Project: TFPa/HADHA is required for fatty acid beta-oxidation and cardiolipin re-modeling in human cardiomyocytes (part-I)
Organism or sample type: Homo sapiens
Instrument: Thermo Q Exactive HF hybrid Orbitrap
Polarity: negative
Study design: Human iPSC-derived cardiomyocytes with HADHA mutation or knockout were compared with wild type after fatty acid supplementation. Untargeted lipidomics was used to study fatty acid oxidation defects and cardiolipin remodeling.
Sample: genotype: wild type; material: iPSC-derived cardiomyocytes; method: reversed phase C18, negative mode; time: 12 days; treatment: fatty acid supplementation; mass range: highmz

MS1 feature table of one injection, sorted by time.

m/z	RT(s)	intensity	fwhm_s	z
1237.2836	422	2.8e4	3	-
1358.8245	422	2.4e4	4	1
1344.8068	422	2.2e4	4	1
1255.7572	422	1.8e4	4	-
1239.2824	422	4.6e4	3	1
1238.2842	422	3.4e4	3	-
1284.7810	422	2.5e4	4	-
1254.7755	422	2.2e4	4	-
1249.3117	423	3.1e4	3	-
1247.3121	423	2.7e4	3	1
1250.3113	423	2.4e4	3	-
1340.8877	423	2.0e4	4	1
1220.1530	424	6.1e4	3	1
1349.1841	424	5.4e4	3	1
1339.8845	424	2.5e4	4	-
1536.1740	424	2.1e4	3	1
1514.1923	424	1.9e4	3	1
1465.9768	424	1.9e4	15	-
1598.3042	433	4.9e4	3	1
1776.3695	433	2.0e4	4	1
1824.3878	433	1.7e4	1	-
1714.4121	433	2.0e4	2	1
1757.3923	434	1.2e5	3	1
1266.1460	434	8.9e4	3	-
1597.3005	434	4.7e4	3	-
1839.3988	434	4.0e4	4	-
1746.3661	434	3.5e4	4	-
1710.3878	434	2.7e4	4	1
1348.1499	434	2.4e4	3	1
1841.3823	434	2.2e4	4	-
1830.3591	434	1.8e4	4	1
1854.3931	434	1.8e4	3	-
1856.3849	434	1.8e4	4	1
1629.3819	434	2.3e4	3	-
1756.3895	434	1.2e5	3	-
1664.3572	434	1.0e5	4	1
1267.1495	434	7.6e4	3	1
1770.4099	434	7.0e4	4	1
1748.3592	434	4.3e4	4	-
1838.3969	434	3.7e4	4	-
